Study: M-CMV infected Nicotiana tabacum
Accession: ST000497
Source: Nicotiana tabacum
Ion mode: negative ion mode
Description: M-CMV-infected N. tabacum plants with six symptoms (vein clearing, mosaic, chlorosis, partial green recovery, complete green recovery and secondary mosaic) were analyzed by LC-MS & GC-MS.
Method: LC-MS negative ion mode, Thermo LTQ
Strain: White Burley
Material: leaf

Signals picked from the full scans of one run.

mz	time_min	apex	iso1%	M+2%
801.4	4.93	1.1e3	-	-
628.5	4.93	7.2e2	-	-
590.4	4.93	5.9e2	-	-
612.6	4.93	5.2e2	-	-
593.3	4.93	5.1e2	-	-
277.3	4.94	4.4e3	-	-
435.3	4.94	4.2e3	26	-
278.4	4.94	2.0e3	-	-
551.2	4.94	1.5e3	-	-
336.5	4.94	1.0e3	-	-
599.4	4.94	6.6e2	-	-
275.2	4.94	5.1e2	-	-
287.3	4.95	3.3e3	-	-
301.3	4.95	3.0e3	-	-
264.4	4.95	2.5e3	-	-
715.2	4.95	2.3e3	31	-
238.4	4.95	1.1e3	-	-
643.2	4.95	1.0e3	-	-
386.4	4.95	8.0e2	-	-
470.5	4.95	8.0e2	-	-
490.4	4.95	6.3e2	-	-
686.5	4.95	5.9e2	-	-
644.7	4.95	5.6e2	-	-
360.3	4.95	5.5e2	-	-
487.4	4.96	5.1e3	45	-
543.3	4.96	1.2e3	-	-
571.4	4.96	1.2e3	-	-
530.4	4.96	9.7e2	-	-
544.4	4.96	9.0e2	-	-
531.2	4.96	8.9e2	-	-
680.0	4.96	7.4e2	-	-
741.3	4.96	7.2e2	-	-
752.5	4.96	7.1e2	-	-
581.5	4.96	5.1e2	-	-
569.4	4.97	3.5e3	38	-
568.7	4.97	1.2e3	-	-
668.5	4.97	1.0e3	-	-
476.4	4.97	7.1e2	-	-
685.5	4.97	6.9e2	-	-
438.3	4.97	6.7e2	-	-
751.3	4.97	6.4e2	-	-
554.4	4.97	6.4e2	-	-
843.4	4.98	1.0e3	-	-
792.6	4.98	9.7e2	-	-
688.6	4.98	7.6e2	-	-
592.4	4.98	7.5e2	-	-
608.5	4.98	7.3e2	-	-
588.5	4.98	6.8e2	-	-
236.2	4.98	3.4e3	-	-
546.4	4.98	1.8e3	-	-
563.4	4.98	1.1e3	-	-
502.5	4.98	8.8e2	-	-
460.5	4.98	8.2e2	-	-
548.4	4.98	7.9e2	-	-
404.6	4.98	7.7e2	-	-
837.5	4.98	6.5e2	-	-
867.5	4.99	9.2e2	-	-
693.6	4.99	6.3e2	-	-
634.6	4.99	6.0e2	-	-
595.4	5.00	1.3e3	-	-
374.4	5.00	1.0e3	-	-
272.5	5.00	7.8e2	-	-
721.2	5.00	7.8e2	-	-
730.5	5.00	7.4e2	-	-
383.2	5.01	3.2e3	-	-
698.6	5.01	1.6e3	-	-
613.4	5.01	1.1e3	-	-
587.5	5.01	1.0e3	-	-
245.1	5.01	1.0e3	-	-
454.4	5.01	8.9e2	-	-
685.6	5.01	7.6e2	-	-
468.4	5.01	6.6e2	-	-
258.4	5.01	6.5e2	-	-
478.3	5.01	6.3e2	-	-
417.1	5.01	4.0e3	-	-
408.4	5.01	1.5e3	-	-
466.4	5.01	1.0e3	-	-
809.5	5.01	6.0e2	-	-
496.3	5.01	5.3e2	-	-
88.2	5.02	2.6e3	-	-
625.4	5.02	1.9e3	56	-
424.4	5.02	1.3e3	-	-
624.6	5.02	6.8e2	-	-
640.7	5.02	6.4e2	-	-
520.3	5.02	6.0e2	-	-
210.1	5.02	5.0e2	-	-
505.5	5.03	5.0e3	39	-
535.4	5.03	1.5e3	-	-
398.4	5.03	8.3e2	-	-
875.6	5.03	7.7e2	-	-
807.7	5.03	7.3e2	-	-
584.5	5.03	6.3e2	-	-
235.1	5.04	4.2e3	-	-
336.5	5.04	3.4e3	-	-
273.3	5.04	3.0e3	-	-
221.2	5.04	2.8e3	-	-
707.4	5.04	2.7e3	33	-
457.4	5.04	1.9e3	38	-
696.9	5.04	1.8e3	-	-
469.4	5.04	1.6e3	-	-
